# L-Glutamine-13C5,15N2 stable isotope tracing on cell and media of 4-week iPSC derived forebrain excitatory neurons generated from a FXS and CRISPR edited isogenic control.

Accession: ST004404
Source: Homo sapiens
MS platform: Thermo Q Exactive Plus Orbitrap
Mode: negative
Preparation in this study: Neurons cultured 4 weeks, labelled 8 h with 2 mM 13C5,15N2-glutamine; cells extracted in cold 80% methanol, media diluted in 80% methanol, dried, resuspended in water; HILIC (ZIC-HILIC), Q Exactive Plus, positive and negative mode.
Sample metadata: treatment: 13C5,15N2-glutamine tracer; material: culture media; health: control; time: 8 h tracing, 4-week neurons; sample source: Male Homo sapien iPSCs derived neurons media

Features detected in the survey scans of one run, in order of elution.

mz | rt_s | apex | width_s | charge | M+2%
174.030 | 506 | 4.3e5 | 16 | - | -
192.088 | 506 | 4.3e5 | 25 | - | -
187.098 | 506 | 4.3e5 | 28 | - | -
209.068 | 506 | 4.2e5 | 31 | - | -
123.066 | 506 | 4.0e5 | 44 | - | -
176.065 | 506 | 4.0e5 | 25 | - | -
188.046 | 506 | 4.0e5 | 38 | - | -
152.082 | 506 | 4.0e5 | 34 | - | -
208.062 | 506 | 3.9e5 | 25 | - | -
153.066 | 506 | 3.8e5 | 58 | - | -
126.019 | 506 | 3.8e5 | 57 | - | -
149.071 | 506 | 3.8e5 | 23 | - | -
139.014 | 506 | 3.7e5 | 24 | - | -
175.025 | 506 | 3.6e5 | 34 | - | -
119.048 | 506 | 3.6e5 | 24 | - | -
207.052 | 506 | 3.5e5 | 28 | - | -
250.085 | 506 | 3.2e5 | 21 | - | -
240.100 | 506 | 3.1e5 | 29 | - | -
139.061 | 506 | 3.0e5 | 14 | - | -
211.062 | 506 | 3.0e5 | 13 | - | -
181.072 | 506 | 2.9e5 | 6 | - | -
72.992 | 506 | 2.9e5 | 18 | - | -
175.098 | 506 | 2.9e5 | 17 | - | -
204.077 | 506 | 2.7e5 | 17 | - | -
199.098 | 506 | 2.7e5 | 41 | - | -
112.003 | 506 | 2.7e5 | 10 | - | -
241.121 | 506 | 2.6e5 | 23 | - | -
99.055 | 506 | 2.5e5 | 33 | - | -
85.039 | 506 | 2.4e5 | 30 | - | -
96.019 | 506 | 2.4e5 | 17 | - | -
223.083 | 506 | 2.4e5 | 6 | - | -
104.055 | 506 | 2.2e5 | 13 | - | -
226.092 | 506 | 2.2e5 | 7 | - | -
297.111 | 506 | 2.2e5 | 10 | - | -
236.078 | 506 | 2.0e5 | 4 | - | -
247.084 | 506 | 1.9e5 | 7 | - | -
209.058 | 506 | 1.8e5 | 6 | - | -
238.110 | 506 | 1.7e5 | 30 | - | -
211.073 | 508 | 9.9e5 | 45 | - | -
203.057 | 508 | 9.6e5 | 34 | - | -
